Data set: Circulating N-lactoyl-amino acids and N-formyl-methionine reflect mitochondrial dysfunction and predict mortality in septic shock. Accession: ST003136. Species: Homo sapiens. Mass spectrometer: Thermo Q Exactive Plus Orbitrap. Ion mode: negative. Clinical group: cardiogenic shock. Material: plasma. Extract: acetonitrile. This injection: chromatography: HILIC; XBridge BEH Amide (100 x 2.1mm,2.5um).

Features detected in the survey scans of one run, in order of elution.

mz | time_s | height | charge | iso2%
223.058 | 356 | 2.3e5 | - | -
318.068 | 357 | 4.8e5 | - | -
258.047 | 357 | 4.6e5 | - | -
386.774 | 357 | 2.7e5 | - | -
340.050 | 357 | 2.5e5 | - | -
108.007 | 357 | 2.2e5 | - | -
482.075 | 357 | 1.8e5 | - | -
263.020 | 357 | 1.7e5 | - | -
432.047 | 358 | 6.6e5 | - | -
140.994 | 358 | 4.8e5 | - | -
599.063 | 358 | 4.6e5 | - | -
514.051 | 358 | 3.3e5 | - | -
881.051 | 358 | 1.8e5 | - | -
862.003 | 359 | 4.8e5 | - | -
211.030 | 359 | 4.5e5 | - | -
596.054 | 359 | 2.8e5 | - | -
172.033 | 359 | 2.7e5 | - | -
681.067 | 359 | 2.2e5 | - | -
838.543 | 359 | 2.2e5 | - | -
114.020 | 359 | 2.1e5 | - | -
457.039 | 359 | 1.5e5 | - | -
377.055 | 360 | 3.7e5 | - | -
295.052 | 360 | 3.2e5 | - | -
293.033 | 360 | 2.5e5 | - | -
141.054 | 360 | 1.7e5 | - | -
459.058 | 362 | 2.7e5 | - | -
113.036 | 362 | 2.2e5 | - | -
71.014 | 362 | 1.7e5 | - | -
95.025 | 362 | 1.5e5 | - | -
125.993 | 362 | 1.3e5 | - | -
124.998 | 363 | 2.1e5 | - | -
966.958 | 363 | 2.1e5 | - | -
140.905 | 363 | 2.0e5 | - | -
319.052 | 364 | 7.3e5 | - | -
636.043 | 364 | 1.8e5 | - | -
265.017 | 365 | 2.3e5 | - | -
112.052 | 365 | 2.1e5 | - | -
204.970 | 365 | 2.1e5 | - | -
414.037 | 366 | 7.6e5 | - | -
168.078 | 366 | 5.1e5 | - | -
250.080 | 366 | 4.5e5 | - | -
496.040 | 366 | 4.1e5 | - | -
183.013 | 366 | 3.0e5 | - | -
289.011 | 366 | 2.8e5 | - | -
286.973 | 366 | 2.5e5 | - | -
131.083 | 367 | 6.6e5 | - | -
420.097 | 367 | 4.0e5 | - | -
108.007 | 367 | 1.6e5 | - | -
91.030 | 367 | 1.5e5 | - | -
141.935 | 369 | 4.5e5 | - | -
688.973 | 369 | 3.4e5 | - | -
673.028 | 369 | 2.7e5 | - | -
727.521 | 369 | 2.3e5 | - | -
329.987 | 369 | 1.8e5 | - | -
680.957 | 370 | 7.4e5 | - | -
803.961 | 370 | 5.1e5 | - | -
792.483 | 370 | 4.6e5 | - | -
594.989 | 370 | 4.5e5 | 2 | -
305.202 | 370 | 4.5e5 | - | -
885.963 | 370 | 4.2e5 | - | -
223.131 | 370 | 4.0e5 | - | -
862.505 | 370 | 3.6e5 | - | -
606.971 | 370 | 3.2e5 | - | -
659.001 | 370 | 3.0e5 | - | -
756.039 | 370 | 2.7e5 | - | -
763.462 | 370 | 2.6e5 | - | -
387.283 | 370 | 2.6e5 | - | -
328.000 | 370 | 2.4e5 | - | -
938.947 | 370 | 2.3e5 | - | -
73.002 | 370 | 2.3e5 | - | -
341.108 | 370 | 2.2e5 | - | -
453.017 | 370 | 1.9e5 | - | -
762.960 | 371 | 8.0e5 | - | -
822.006 | 371 | 8.0e5 | - | -
127.997 | 371 | 7.6e5 | - | -
860.994 | 371 | 4.2e5 | - | -
856.944 | 371 | 2.7e5 | - | -
850.524 | 371 | 2.6e5 | - | -
371.014 | 371 | 2.1e5 | - | -
82.114 | 371 | 2.0e5 | - | -
222.907 | 371 | 2.0e5 | - | -
741.005 | 371 | 1.8e5 | - | -
778.992 | 372 | 8.3e5 | - | -
832.983 | 372 | 7.0e5 | 2 | -
768.019 | 372 | 6.8e5 | - | -
305.047 | 372 | 6.3e5 | - | -
534.016 | 372 | 5.5e5 | - | -
850.022 | 372 | 5.2e5 | - | -
721.958 | 372 | 5.1e5 | - | -
223.035 | 372 | 4.6e5 | - | -
710.479 | 372 | 4.4e5 | - | -
838.042 | 372 | 4.2e5 | - | -
387.060 | 372 | 4.2e5 | - | -
891.024 | 372 | 4.0e5 | - | -
955.985 | 372 | 3.1e5 | - | -
768.522 | 372 | 2.5e5 | - | -
125.993 | 372 | 1.9e5 | - | -
691.193 | 372 | 1.6e5 | - | -
70.451 | 372 | 1.6e5 | - | -
686.017 | 373 | 5.3e5 | - | -
873.984 | 373 | 5.2e5 | 2 | -
537.016 | 373 | 5.2e5 | - | -
616.496 | 373 | 5.1e5 | - | -
144.024 | 373 | 3.8e5 | - | -
821.503 | 373 | 3.4e5 | - | -
884.956 | 373 | 2.7e5 | - | -
140.009 | 373 | 2.3e5 | - | -
676.992 | 373 | 2.0e5 | - | -
96.009 | 373 | 1.7e5 | - | -
657.498 | 374 | 8.0e5 | - | -
809.022 | 374 | 7.6e5 | - | -
586.974 | 374 | 7.3e5 | 2 | -
739.501 | 374 | 6.6e5 | 2 | -
698.499 | 374 | 6.4e5 | - | -
533.991 | 374 | 6.0e5 | - | -
780.502 | 374 | 5.4e5 | - | -
79.451 | 374 | 4.4e5 | - | -
751.480 | 374 | 4.4e5 | 2 | -
553.012 | 374 | 4.2e5 | - | -
545.972 | 374 | 4.0e5 | - | -
932.025 | 374 | 4.0e5 | - | -
628.477 | 374 | 3.7e5 | - | -
967.966 | 374 | 3.6e5 | - | -
645.016 | 374 | 3.6e5 | - | -
113.993 | 374 | 3.6e5 | - | -
100.010 | 374 | 3.5e5 | - | -
96.759 | 374 | 3.1e5 | - | -
944.004 | 374 | 2.8e5 | - | -
221.066 | 374 | 2.3e5 | - | -
763.964 | 374 | 2.1e5 | - | -
117.259 | 374 | 1.9e5 | - | -
247.985 | 374 | 1.7e5 | - | -
272.012 | 374 | 1.6e5 | - | -
88.563 | 374 | 1.4e5 | - | -
141.071 | 375 | 8.3e5 | - | -
696.989 | 375 | 8.1e5 | - | -
532.982 | 375 | 7.7e5 | - | -
450.980 | 375 | 7.0e5 | - | -
575.495 | 375 | 5.3e5 | - | -
553.987 | 375 | 4.7e5 | - | -
647.972 | 375 | 3.9e5 | - | -
360.989 | 375 | 2.6e5 | - | -
845.966 | 375 | 2.2e5 | - | -
354.016 | 375 | 1.8e5 | - | -
598.954 | 377 | 3.4e5 | - | -
119.017 | 378 | 8.4e5 | - | -
368.976 | 378 | 5.4e5 | - | -
118.041 | 378 | 1.6e5 | - | -
104.036 | 379 | 5.5e5 | - | -
131.046 | 379 | 4.7e5 | - | -
174.088 | 379 | 4.1e5 | - | -
347.003 | 379 | 3.6e5 | - | -
118.051 | 379 | 3.3e5 | - | -
663.047 | 379 | 3.0e5 | 1 | -
165.040 | 379 | 3.0e5 | - | -
131.035 | 379 | 2.4e5 | - | -
687.008 | 379 | 1.8e5 | - | -
72.993 | 379 | 1.7e5 | - | -
111.009 | 379 | 1.6e5 | - | -
93.046 | 379 | 1.5e5 | - | -
176.044 | 379 | 1.4e5 | - | -
127.051 | 379 | 1.4e5 | - | -
105.019 | 379 | 1.4e5 | - | -
177.040 | 379 | 1.1e5 | - | -
368.985 | 379 | 1.1e5 | - | -
769.011 | 379 | 9.3e4 | - | -
97.030 | 379 | 6.8e4 | - | -
312.823 | 379 | 6.7e4 | - | -
693.059 | 380 | 8.1e5 | 1 | -
240.001 | 380 | 7.8e5 | - | -
147.030 | 380 | 7.4e5 | - | -
132.030 | 380 | 5.6e5 | - | -
166.984 | 380 | 5.1e5 | - | -
395.055 | 380 | 3.9e5 | 1 | -
112.040 | 380 | 3.5e5 | - | -
431.022 | 380 | 3.3e5 | - | -
539.033 | 380 | 2.4e5 | - | -
351.008 | 380 | 2.4e5 | - | -
621.037 | 380 | 2.3e5 | - | -
131.083 | 380 | 2.2e5 | - | -
201.025 | 380 | 2.1e5 | - | -
190.036 | 380 | 2.0e5 | - | -
293.176 | 380 | 2.0e5 | - | -
128.035 | 380 | 2.0e5 | - | -
78.265 | 380 | 1.9e5 | - | -
255.233 | 380 | 1.8e5 | - | -
227.005 | 380 | 1.7e5 | - | -
113.024 | 380 | 1.7e5 | - | -
203.067 | 380 | 1.7e5 | - | -
253.032 | 380 | 1.4e5 | - | -
110.009 | 380 | 1.3e5 | - | -
357.029 | 380 | 1.3e5 | - | -
143.035 | 380 | 1.1e5 | - | -
175.072 | 380 | 1.0e5 | - | -
247.093 | 380 | 9.4e4 | - | -
160.061 | 380 | 9.1e4 | - | -
106.059 | 380 | 7.8e4 | - | -
144.066 | 380 | 7.7e4 | - | -
644.997 | 380 | 7.6e4 | - | -
102.056 | 380 | 7.3e4 | - | -
316.115 | 380 | 5.9e4 | - | -
261.073 | 381 | 4.8e5 | - | -
135.027 | 381 | 3.0e5 | - | -
115.004 | 381 | 2.6e5 | - | -
117.016 | 381 | 2.6e5 | - | -
457.030 | 381 | 2.4e5 | 1 | -
153.999 | 381 | 1.1e5 | - | -
190.018 | 381 | 1.1e5 | - | -
440.999 | 381 | 8.9e4 | - | -
197.093 | 381 | 8.7e4 | - | -
99.009 | 381 | 7.3e4 | - | -
562.994 | 381 | 7.0e4 | - | -
124.040 | 381 | 4.1e4 | - | -
82.003 | 382 | 1.8e5 | - | -
90.019 | 382 | 1.0e5 | - | -
139.026 | 382 | 4.4e4 | - | -
499.218 | 382 | 4.2e4 | - | -
199.170 | 382 | 3.8e4 | - | -
155.046 | 384 | 1.7e5 | - | -
80.012 | 384 | 1.4e5 | - | -
114.020 | 384 | 1.1e5 | - | -
96.970 | 384 | 8.7e4 | - | -
156.013 | 384 | 6.7e4 | - | -
143.108 | 384 | 6.4e4 | - | -
105.047 | 384 | 5.5e4 | - | -
84.991 | 384 | 4.9e4 | - | -
92.975 | 384 | 4.0e4 | - | -
100.986 | 385 | 8.3e5 | - | -
204.970 | 385 | 7.5e5 | - | -
286.974 | 385 | 5.3e5 | - | -
164.978 | 385 | 2.7e5 | - | -
270.942 | 385 | 2.2e5 | - | -
144.975 | 385 | 1.6e5 | - | -
112.052 | 385 | 1.5e5 | - | -
126.905 | 385 | 1.3e5 | - | -
114.933 | 385 | 1.1e5 | - | -
162.960 | 385 | 9.2e4 | - | -
540.912 | 385 | 7.1e4 | - | -
302.948 | 385 | 4.6e4 | - | -
134.047 | 385 | 4.0e4 | - | -
189.048 | 385 | 3.7e4 | - | -
77.016 | 385 | 3.3e4 | - | -
704.919 | 385 | 3.3e4 | - | -
680.958 | 385 | 3.2e4 | - | -
123.020 | 385 | 2.5e4 | - | -
188.939 | 386 | 1.2e5 | - | -
310.935 | 386 | 1.0e5 | - | -
474.941 | 386 | 9.7e4 | 1 | -
140.992 | 386 | 8.2e4 | - | -
458.910 | 386 | 6.9e4 | - | -
728.881 | 386 | 4.6e4 | - | -
638.947 | 386 | 4.5e4 | - | -
614.986 | 386 | 4.3e4 | - | -
528.932 | 386 | 4.2e4 | - | -
593.895 | 386 | 3.6e4 | - | -
353.149 | 387 | 7.7e5 | - | -
233.078 | 387 | 5.4e5 | 1 | -
215.067 | 387 | 4.9e5 | 1 | -
255.060 | 387 | 2.4e5 | - | -
352.945 | 387 | 2.2e5 | - | -
91.030 | 387 | 2.1e5 | - | -
508.218 | 387 | 2.1e5 | - | -
255.047 | 387 | 1.5e5 | - | -
435.152 | 387 | 1.2e5 | - | -
389.126 | 387 | 1.1e5 | - | -
335.139 | 387 | 8.8e4 | - | -
277.042 | 387 | 7.9e4 | - | -
103.004 | 387 | 7.6e4 | - | -
227.087 | 387 | 6.5e4 | - | -
556.944 | 387 | 6.2e4 | - | -
622.916 | 387 | 6.2e4 | - | -
123.048 | 387 | 6.1e4 | - | -
228.932 | 387 | 6.1e4 | - | -
564.874 | 387 | 6.0e4 | - | -
106.041 | 387 | 5.3e4 | - | -
220.944 | 387 | 4.8e4 | - | -
412.167 | 387 | 4.7e4 | - | -
171.041 | 387 | 4.5e4 | - | -
101.981 | 387 | 4.2e4 | - | -
376.907 | 387 | 4.2e4 | - | -
344.958 | 387 | 4.1e4 | - | -
311.097 | 387 | 3.9e4 | - | -
126.031 | 387 | 3.9e4 | - | -
184.073 | 387 | 3.5e4 | - | -
114.936 | 387 | 3.0e4 | - | -
569.934 | 387 | 2.8e4 | - | -
185.076 | 388 | 4.7e5 | - | -
229.093 | 388 | 2.3e5 | - | -
416.145 | 388 | 2.0e5 | - | -
285.989 | 388 | 1.1e5 | - | -
352.146 | 388 | 9.9e4 | - | -
149.055 | 388 | 5.9e4 | - | -
195.062 | 388 | 5.7e4 | - | -
646.877 | 388 | 5.5e4 | - | -
242.985 | 388 | 3.2e4 | - | -
191.056 | 388 | 3.0e4 | - | -
581.914 | 388 | 2.9e4 | - | -
92.035 | 390 | 8.1e5 | - | -
105.038 | 390 | 2.6e5 | - | -
392.938 | 390 | 1.0e5 | - | -
173.957 | 390 | 8.8e4 | - | -
174.955 | 390 | 6.6e4 | - | -
344.006 | 391 | 5.7e5 | - | -
365.988 | 391 | 1.1e5 | - | -
318.020 | 391 | 1.0e5 | - | -
232.979 | 391 | 7.6e4 | - | -
99.010 | 391 | 4.5e4 | - | -
123.902 | 391 | 3.3e4 | - | -
166.062 | 391 | 2.8e4 | - | -
274.105 | 392 | 4.9e5 | 1 | -
110.036 | 392 | 4.3e4 | - | -
97.960 | 393 | 8.5e5 | - | -
358.841 | 393 | 3.5e5 | - | -
282.948 | 393 | 3.4e5 | - | -
411.020 | 393 | 3.3e5 | 1 | -
240.938 | 393 | 2.3e5 | - | -
120.938 | 393 | 1.7e5 | - | -
433.002 | 393 | 1.5e5 | 1 | -
180.942 | 393 | 1.1e5 | - | -
331.839 | 393 | 1.1e5 | - | -
136.953 | 393 | 8.9e4 | - | -
223.082 | 393 | 8.2e4 | - | -
260.966 | 393 | 7.7e4 | - | -
224.906 | 393 | 6.9e4 | - | -
240.887 | 393 | 6.1e4 | - | -
202.941 | 393 | 5.8e4 | - | -
95.952 | 393 | 5.2e4 | - | -
574.933 | 393 | 4.9e4 | - | -
281.249 | 393 | 4.8e4 | - | -
552.951 | 393 | 4.6e4 | - | -
276.847 | 393 | 4.6e4 | - | -
530.969 | 393 | 4.5e4 | - | -
158.934 | 393 | 4.3e4 | - | -
119.941 | 393 | 4.2e4 | - | -
236.078 | 393 | 4.1e4 | - | -
148.040 | 393 | 3.6e4 | - | -
300.866 | 393 | 3.5e4 | - | -
178.062 | 393 | 3.2e4 | - | -
173.009 | 394 | 8.0e5 | 1 | -
238.891 | 394 | 7.9e5 | - | -
336.859 | 394 | 6.1e5 | - | -
260.873 | 394 | 6.0e5 | - | -
88.988 | 394 | 5.8e5 | - | -
456.808 | 394 | 3.7e5 | - | -
218.905 | 394 | 3.2e5 | - | -
380.823 | 394 | 2.8e5 | - | -
402.805 | 394 | 2.5e5 | - | -
342.876 | 394 | 2.5e5 | - | -
478.790 | 394 | 2.4e5 | - | -
114.933 | 394 | 2.0e5 | - | -
544.736 | 394 | 1.4e5 | - | -
134.916 | 394 | 9.0e4 | - | -
90.010 | 394 | 7.1e4 | - | -
262.869 | 394 | 6.6e4 | - | -
454.984 | 394 | 6.1e4 | - | -
254.865 | 394 | 3.6e4 | - | -
190.036 | 396 | 5.4e5 | - | -
85.030 | 396 | 4.6e5 | - | -
85.005 | 396 | 3.9e5 | - | -
149.009 | 396 | 2.8e5 | - | -
92.026 | 396 | 7.9e4 | - | -
200.986 | 396 | 7.9e4 | - | -
166.015 | 396 | 5.4e4 | - | -
618.897 | 396 | 3.5e4 | - | -
448.841 | 396 | 3.4e4 | - | -
142.051 | 396 | 3.4e4 | - | -
210.972 | 396 | 3.3e4 | - | -
240.871 | 396 | 3.1e4 | - | -
596.916 | 396 | 3.0e4 | - | -
366.837 | 396 | 2.9e4 | - | -
99.926 | 396 | 2.6e4 | - | -
116.929 | 397 | 7.8e5 | - | -
182.032 | 397 | 3.9e5 | - | -
322.941 | 397 | 1.7e5 | - | -
167.021 | 397 | 1.2e5 | - | -
306.909 | 397 | 1.1e5 | - | -
168.078 | 397 | 1.1e5 | - | -
117.929 | 397 | 9.6e4 | - | -
404.944 | 397 | 9.0e4 | - | -
143.915 | 397 | 8.4e4 | - | -
388.913 | 397 | 8.1e4 | - | -
364.951 | 397 | 7.9e4 | - | -
476.966 | 397 | 6.1e4 | - | -
298.922 | 397 | 5.2e4 | - | -
346.902 | 397 | 5.2e4 | - | -
114.980 | 397 | 4.1e4 | - | -
446.954 | 397 | 4.0e4 | - | -
107.045 | 398 | 3.4e5 | - | -
204.971 | 398 | 2.7e5 | - | -
91.030 | 398 | 2.5e5 | - | -
328.984 | 398 | 1.9e5 | - | -
286.974 | 398 | 1.7e5 | - | -
196.994 | 398 | 1.5e5 | - | -
165.040 | 398 | 1.4e5 | - | -
131.046 | 398 | 1.1e5 | - | -
118.051 | 398 | 1.1e5 | - | -
345.016 | 398 | 9.1e4 | - | -
115.040 | 398 | 7.7e4 | - | -
87.020 | 398 | 5.5e4 | - | -
175.025 | 399 | 3.5e5 | - | -
